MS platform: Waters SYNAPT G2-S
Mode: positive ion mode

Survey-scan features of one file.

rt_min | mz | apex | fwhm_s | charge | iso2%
12.11 | 285.276 | 2.5e4 | 10 | 1 | -
12.11 | 388.270 | 1.5e4 | 11 | 2 | -
12.11 | 566.423 | 1.5e4 | 11 | 2 | -
12.11 | 299.292 | 1.2e4 | 10 | 1 | -
12.11 | 249.256 | 1.2e4 | 10 | 1 | -
12.11 | 365.320 | 9.5e3 | 11 | 1 | -
12.11 | 557.437 | 8.6e3 | 10 | 2 | -
12.13 | 386.395 | 1.4e4 | 5 | - | -
12.13 | 341.740 | 7.5e3 | 7 | - | -
12.13 | 491.278 | 5.7e3 | 20 | 1 | -
12.15 | 395.273 | 1.2e4 | 6 | 1 | -
12.15 | 205.121 | 1.0e4 | 5 | - | -
12.15 | 149.059 | 9.6e3 | 5 | - | -
12.15 | 315.190 | 7.0e3 | 4 | - | -
12.19 | 607.386 | 7.4e3 | 15 | - | -
12.21 | 1139.517 | 6.4e3 | 4 | 1 | -
12.25 | 395.273 | 9.4e3 | 5 | - | -
12.25 | 898.597 | 7.0e3 | 5 | 1 | -
12.25 | 593.326 | 6.0e3 | 5 | - | -
12.26 | 597.078 | 7.2e5 | 5 | 1 | 6
12.26 | 575.096 | 6.4e5 | 5 | 1 | 6
12.26 | 592.122 | 1.9e5 | 5 | 1 | 7
12.26 | 613.051 | 1.1e5 | 5 | 1 | 11
12.26 | 618.137 | 4.5e4 | 5 | 1 | -
12.26 | 620.152 | 3.8e4 | 5 | 1 | 8
12.26 | 659.163 | 3.2e4 | 5 | 1 | -
12.26 | 688.153 | 1.5e4 | 5 | 1 | -
12.26 | 854.574 | 1.5e4 | 6 | 1 | -
12.26 | 633.150 | 1.3e4 | 6 | - | -
12.26 | 355.281 | 1.0e4 | 5 | - | -
12.26 | 661.177 | 1.0e4 | 5 | - | -
12.26 | 458.467 | 9.6e3 | 3 | - | -
12.26 | 632.153 | 8.1e3 | 5 | - | -
12.26 | 648.183 | 6.0e3 | 5 | - | -
12.28 | 464.309 | 2.2e4 | 7 | 1 | -
12.28 | 700.189 | 5.7e3 | 4 | 1 | -
12.30 | 810.548 | 2.6e4 | 6 | 1 | 13
12.30 | 815.502 | 6.6e3 | 7 | - | -
12.30 | 400.412 | 6.4e3 | 4 | - | -
12.31 | 766.522 | 4.0e4 | 6 | 1 | 12
12.31 | 771.478 | 1.0e4 | 6 | 1 | -
12.31 | 508.370 | 6.7e3 | 7 | 1 | -
12.31 | 787.454 | 6.3e3 | 7 | 1 | -
12.33 | 722.496 | 5.2e4 | 5 | 1 | 11
12.33 | 727.452 | 1.2e4 | 5 | 1 | 18
12.35 | 427.276 | 2.3e4 | 8 | 1 | -
12.35 | 449.258 | 1.6e4 | 13 | 1 | -
12.35 | 743.425 | 8.3e3 | 6 | 1 | 25
12.35 | 793.499 | 6.7e3 | 14 | 1 | -
12.35 | 510.350 | 6.6e3 | 4 | - | -
12.37 | 678.472 | 5.5e4 | 7 | 1 | 10
12.37 | 683.426 | 1.4e4 | 6 | - | -
12.37 | 699.399 | 8.4e3 | 6 | 1 | 37
12.38 | 634.445 | 5.4e4 | 5 | 1 | 8
12.38 | 655.375 | 7.7e3 | 5 | 1 | -
12.38 | 617.418 | 6.9e3 | 6 | 1 | -
12.38 | 451.271 | 5.7e3 | 11 | - | -
12.40 | 368.421 | 8.7e4 | 5 | 1 | -
12.40 | 639.400 | 1.3e4 | 5 | 1 | -
12.42 | 590.420 | 4.6e4 | 6 | 1 | -
12.42 | 595.374 | 1.3e4 | 6 | 1 | -
12.42 | 551.352 | 1.1e4 | 8 | 1 | -
12.42 | 611.349 | 9.5e3 | 6 | 1 | -
12.42 | 573.394 | 8.2e3 | 6 | - | -
12.42 | 529.367 | 8.1e3 | 6 | 1 | -
12.43 | 546.394 | 4.0e4 | 5 | 1 | -
12.43 | 567.323 | 7.8e3 | 6 | - | -
12.45 | 502.368 | 1.9e4 | 6 | 1 | -
12.47 | 463.298 | 2.0e4 | 7 | - | -
12.47 | 507.324 | 1.9e4 | 6 | 1 | -
12.47 | 414.426 | 1.5e4 | 6 | 1 | -
12.47 | 550.622 | 1.5e4 | 33 | 1 | 9
12.47 | 485.342 | 1.1e4 | 6 | 1 | -
12.47 | 619.364 | 7.7e3 | 13 | 1 | -
12.47 | 441.319 | 7.4e3 | 7 | - | -
12.47 | 458.342 | 6.3e3 | 7 | 1 | -
12.47 | 523.296 | 6.0e3 | 6 | 1 | -
12.49 | 419.272 | 1.5e4 | 6 | 1 | -
12.49 | 375.247 | 5.9e3 | 6 | - | -
12.53 | 285.240 | 1.0e4 | 6 | - | -
12.53 | 678.498 | 9.4e3 | 17 | 1 | -
12.53 | 399.281 | 6.3e3 | 7 | - | -
12.62 | 309.201 | 2.2e4 | 5 | 1 | -
12.65 | 524.365 | 9.2e3 | 5 | - | -
12.67 | 707.392 | 6.9e3 | 6 | 1 | -
12.70 | 285.240 | 6.5e4 | 4 | 1 | -
12.70 | 367.256 | 6.7e3 | 9 | 1 | -
12.70 | 407.273 | 6.6e3 | 4 | 1 | -
12.72 | 725.549 | 1.2e4 | 65 | - | -
12.72 | 493.320 | 6.5e3 | 5 | - | -
12.74 | 441.293 | 1.7e4 | 35 | 1 | -
12.77 | 369.348 | 4.1e4 | 22 | 1 | 6
12.77 | 521.314 | 2.7e4 | 6 | 1 | 11
12.77 | 514.530 | 9.1e3 | 4 | 1 | -
12.77 | 297.238 | 6.4e3 | 8 | - | -
12.77 | 153.113 | 6.1e3 | 63 | - | -
12.77 | 688.510 | 5.9e3 | 7 | 1 | -
12.79 | 643.284 | 1.3e4 | 6 | 1 | -
12.81 | 845.098 | 2.4e4 | 5 | 1 | -
12.81 | 621.303 | 2.2e4 | 7 | 1 | -
12.81 | 689.402 | 1.2e4 | 13 | 1 | -
12.81 | 840.142 | 1.2e4 | 5 | 1 | -
12.81 | 823.118 | 8.8e3 | 5 | 1 | -
12.81 | 667.421 | 8.0e3 | 14 | 1 | -
12.81 | 644.487 | 7.7e3 | 5 | 1 | -
12.81 | 659.259 | 6.3e3 | 6 | 1 | -
12.81 | 251.045 | 6.2e3 | 6 | - | -
12.81 | 664.450 | 6.1e3 | 59 | 1 | -
12.81 | 726.552 | 6.0e3 | 43 | - | -
12.82 | 485.107 | 2.6e5 | 6 | 1 | 27
12.82 | 501.081 | 9.9e4 | 6 | 1 | 34
12.82 | 429.084 | 9.7e4 | 5 | 1 | 27
12.82 | 281.049 | 7.7e4 | 6 | 1 | 17
12.82 | 355.066 | 6.4e4 | 5 | 1 | 22
12.82 | 445.115 | 4.4e4 | 5 | 1 | 27
12.82 | 341.015 | 3.8e4 | 5 | 1 | 20
12.82 | 207.031 | 2.9e4 | 5 | 1 | -
12.82 | 223.062 | 1.6e4 | 5 | - | -
12.82 | 149.044 | 1.4e4 | 4 | - | -
12.82 | 371.097 | 1.3e4 | 5 | - | -
12.82 | 133.013 | 8.8e3 | 5 | - | -
12.82 | 600.462 | 8.3e3 | 5 | - | -
12.82 | 266.997 | 6.2e3 | 4 | - | -
12.85 | 482.319 | 3.4e4 | 5 | 1 | -
12.85 | 504.300 | 1.4e4 | 6 | - | -
12.85 | 464.308 | 1.3e4 | 5 | 1 | -
12.85 | 341.302 | 1.1e4 | 7 | 1 | -
12.87 | 524.365 | 7.3e4 | 6 | 1 | 4
12.87 | 546.347 | 2.0e4 | 6 | 1 | -
12.87 | 666.632 | 1.9e4 | 20 | 1 | 12
12.87 | 466.529 | 1.1e4 | 3 | - | -
12.87 | 707.439 | 8.5e3 | 13 | 1 | -
12.87 | 556.436 | 7.4e3 | 6 | - | -
12.89 | 512.410 | 8.5e3 | 5 | - | -
12.92 | 429.314 | 1.1e4 | 4 | - | -
12.92 | 407.332 | 7.2e3 | 5 | - | -
12.94 | 341.263 | 1.8e4 | 5 | 1 | -
12.94 | 385.288 | 1.2e4 | 5 | 1 | -
12.94 | 297.237 | 1.2e4 | 5 | - | -
12.94 | 697.517 | 1.1e4 | 11 | 1 | 15
12.94 | 612.549 | 9.3e3 | 4 | - | -
12.94 | 363.306 | 9.1e3 | 5 | 1 | -
12.95 | 675.535 | 2.7e4 | 13 | 1 | 6
12.95 | 582.539 | 1.4e4 | 5 | 1 | -
12.95 | 357.235 | 1.2e4 | 131 | 1 | -
12.95 | 536.159 | 8.4e3 | 23 | - | -
13.01 | 704.515 | 7.6e3 | 21 | 1 | -
13.02 | 395.164 | 9.5e3 | 128 | 1 | -
13.04 | 499.332 | 1.4e4 | 11 | 1 | 9
13.04 | 695.386 | 6.4e3 | 3 | - | -
13.06 | 637.298 | 2.9e5 | 4 | 1 | 8
13.06 | 659.280 | 9.6e4 | 4 | 1 | 7
13.06 | 675.254 | 5.5e4 | 4 | 1 | 14
13.06 | 581.239 | 2.8e4 | 4 | 1 | -
13.06 | 719.412 | 1.6e4 | 12 | 1 | 13
13.07 | 565.344 | 1.4e4 | 18 | - | -
13.07 | 355.219 | 8.2e3 | 50 | 1 | -
13.09 | 645.499 | 2.4e4 | 11 | 1 | 11
13.09 | 697.431 | 7.9e3 | 7 | 1 | -
13.11 | 587.497 | 1.2e4 | 10 | 1 | 10
13.11 | 661.473 | 1.0e4 | 10 | 1 | -
13.11 | 329.243 | 6.7e3 | 5 | - | -
13.11 | 211.143 | 5.7e3 | 156 | - | -
13.13 | 466.324 | 3.8e4 | 7 | 1 | -
13.13 | 488.306 | 9.5e3 | 4 | - | -
13.13 | 675.508 | 7.5e3 | 10 | 1 | -
13.13 | 543.357 | 5.8e3 | 5 | - | -
13.14 | 715.154 | 3.9e4 | 5 | 1 | -
13.14 | 731.128 | 2.5e4 | 5 | 1 | -
13.14 | 693.172 | 1.6e4 | 5 | 1 | -
13.14 | 710.198 | 1.5e4 | 5 | - | -
13.14 | 381.271 | 7.3e3 | 8 | 1 | -
13.16 | 806.559 | 8.7e3 | 18 | 1 | -
13.19 | 494.561 | 4.8e4 | 6 | 1 | 6
13.22 | 311.253 | 8.8e3 | 11 | 1 | -
13.27 | 640.580 | 2.5e4 | 6 | 1 | 10
13.27 | 535.330 | 1.9e4 | 9 | 1 | 7
13.27 | 298.218 | 5.9e3 | 95 | - | -
13.29 | 427.299 | 1.0e4 | 5 | 1 | -
13.29 | 513.347 | 7.5e3 | 6 | - | -
13.31 | 610.570 | 4.6e4 | 6 | 1 | 10
13.31 | 279.091 | 2.1e4 | 278 | - | -
13.31 | 468.415 | 1.1e4 | 6 | 1 | -
13.33 | 429.236 | 2.0e4 | 7 | 1 | 16
13.33 | 636.586 | 1.7e4 | 8 | 1 | 19
13.33 | 305.245 | 8.3e3 | 4 | - | -
13.33 | 349.208 | 6.4e3 | 5 | - | -
13.34 | 413.262 | 1.1e5 | 8 | 1 | 4
13.34 | 256.261 | 4.0e4 | 6 | 1 | -
13.34 | 666.596 | 7.5e3 | 7 | 1 | -
13.36 | 401.337 | 1.3e4 | 7 | 1 | -
13.38 | 393.294 | 2.5e4 | 7 | 1 | 5
13.38 | 701.551 | 2.4e4 | 15 | 1 | -
13.38 | 723.533 | 1.1e4 | 15 | 1 | -
13.38 | 519.360 | 1.1e4 | 6 | 1 | -
13.38 | 508.576 | 7.8e3 | 6 | 1 | -
13.39 | 327.223 | 7.6e3 | 21 | 1 | -
13.41 | 593.370 | 7.9e3 | 6 | 1 | -
13.43 | 611.178 | 1.9e4 | 36 | - | -
13.43 | 612.176 | 1.5e4 | 31 | 1 | 16
13.45 | 511.332 | 8.0e3 | 25 | 1 | -
13.46 | 295.199 | 1.7e4 | 114 | 1 | -
13.48 | 610.177 | 3.2e4 | 35 | - | -
13.48 | 251.045 | 9.0e3 | 10 | - | -
13.50 | 313.271 | 3.9e4 | 5 | 1 | -
13.50 | 282.277 | 2.0e4 | 6 | 1 | -
13.61 | 522.591 | 1.1e5 | 7 | 1 | 7
13.61 | 782.560 | 1.5e4 | 20 | 1 | -
13.66 | 559.125 | 3.4e4 | 5 | 1 | 37
13.66 | 576.099 | 1.6e4 | 5 | - | -
13.66 | 577.097 | 1.1e4 | 4 | - | -
13.68 | 355.066 | 6.5e4 | 4 | 1 | 21
13.68 | 706.529 | 1.4e4 | 23 | 1 | -
13.68 | 281.049 | 1.4e4 | 4 | 1 | -
13.68 | 371.097 | 1.3e4 | 5 | - | -
13.68 | 207.031 | 6.4e3 | 4 | - | -
13.70 | 491.279 | 5.8e3 | 31 | 1 | -
13.71 | 313.271 | 5.0e5 | 5 | 1 | 2
13.71 | 353.263 | 7.1e4 | 6 | 1 | -
13.71 | 668.611 | 2.6e4 | 7 | 1 | 9
13.71 | 337.289 | 6.7e3 | 6 | - | -
13.71 | 701.408 | 5.9e3 | 12 | 1 | -
13.71 | 250.176 | 5.9e3 | 6 | - | -
13.73 | 806.559 | 9.4e3 | 17 | 1 | -
13.77 | 638.601 | 6.0e4 | 9 | 1 | 10
13.80 | 664.616 | 1.0e4 | 12 | 1 | -
13.82 | 659.391 | 1.2e4 | 6 | 1 | -
13.82 | 637.409 | 8.6e3 | 11 | 1 | -
13.83 | 637.404 | 1.0e4 | 10 | - | -
13.88 | 536.606 | 6.7e3 | 9 | 1 | -
13.90 | 338.339 | 3.1e5 | 8 | 1 | 3
13.90 | 321.312 | 3.2e4 | 8 | 1 | -
13.90 | 303.302 | 1.1e4 | 8 | - | -
13.91 | 665.391 | 2.0e4 | 8 | 1 | 9
13.95 | 637.397 | 8.1e3 | 9 | 1 | -
14.00 | 736.504 | 8.8e3 | 8 | 1 | 14
14.03 | 593.398 | 1.3e4 | 8 | 1 | -
14.07 | 955.557 | 1.2e4 | 6 | 1 | 25
14.07 | 643.409 | 7.2e3 | 10 | 1 | -
14.07 | 730.529 | 7.0e3 | 20 | 1 | -
14.10 | 754.527 | 1.9e4 | 22 | 1 | 29
14.12 | 732.545 | 4.3e4 | 23 | 1 | 13
14.20 | 685.427 | 1.9e4 | 22 | 1 | 14
14.20 | 659.472 | 6.9e3 | 8 | 2 | -
14.25 | 701.401 | 2.7e4 | 20 | 1 | 18
14.25 | 637.460 | 5.9e3 | 6 | 2 | -
14.25 | 875.529 | 5.8e3 | 7 | 1 | -
14.29 | 663.446 | 4.3e4 | 22 | 1 | 12
14.29 | 770.501 | 2.1e4 | 27 | 1 | 20
14.29 | 607.385 | 1.1e4 | 28 | 1 | -
14.30 | 327.286 | 1.3e4 | 5 | - | -
14.30 | 781.546 | 6.7e3 | 15 | - | -
14.32 | 340.354 | 8.4e3 | 10 | 1 | -
14.32 | 569.374 | 6.6e3 | 17 | - | -
14.34 | 550.622 | 1.1e5 | 12 | 1 | 9
14.34 | 615.447 | 5.8e3 | 7 | 2 | -
14.35 | 691.486 | 8.9e3 | 19 | 1 | -
14.37 | 758.560 | 1.5e4 | 21 | 1 | -
14.39 | 381.174 | 8.6e3 | 28 | 1 | -
14.39 | 677.469 | 8.1e3 | 14 | - | -
14.39 | 597.224 | 6.5e3 | 26 | 1 | -
14.39 | 593.433 | 6.4e3 | 7 | 2 | -
14.41 | 796.515 | 2.0e4 | 15 | - | -
14.41 | 495.241 | 1.1e4 | 26 | 1 | -
14.41 | 411.137 | 8.4e3 | 23 | 1 | -
14.41 | 327.223 | 7.6e3 | 10 | - | -
14.42 | 457.267 | 9.3e3 | 14 | 1 | -
14.42 | 585.349 | 6.9e3 | 14 | 1 | -
14.44 | 455.329 | 1.4e4 | 6 | 1 | -
14.44 | 780.542 | 1.1e4 | 19 | - | -
14.44 | 471.302 | 1.1e4 | 6 | 1 | -
14.46 | 613.050 | 2.2e4 | 26 | 1 | -
14.46 | 797.519 | 9.3e3 | 19 | - | -
14.46 | 727.562 | 6.0e3 | 10 | - | -
14.47 | 743.536 | 7.5e3 | 12 | 1 | -
14.54 | 139.987 | 2.1e4 | 5 | - | -
14.54 | 124.964 | 1.9e4 | 4 | - | -
14.54 | 100.956 | 1.8e4 | 4 | - | -
14.54 | 284.292 | 1.8e4 | 5 | - | -
14.55 | 182.961 | 1.3e5 | 6 | - | -
14.55 | 184.959 | 3.7e4 | 5 | - | -
14.55 | 183.962 | 3.4e4 | 5 | - | -
14.57 | 198.938 | 1.3e5 | 5 | - | -
14.59 | 214.916 | 1.3e5 | 4 | - | -
14.61 | 1039.259 | 6.6e4 | 6 | - | -
14.83 | 755.856 | 7.1e3 | 7 | - | -
14.83 | 755.618 | 5.8e3 | 8 | - | -
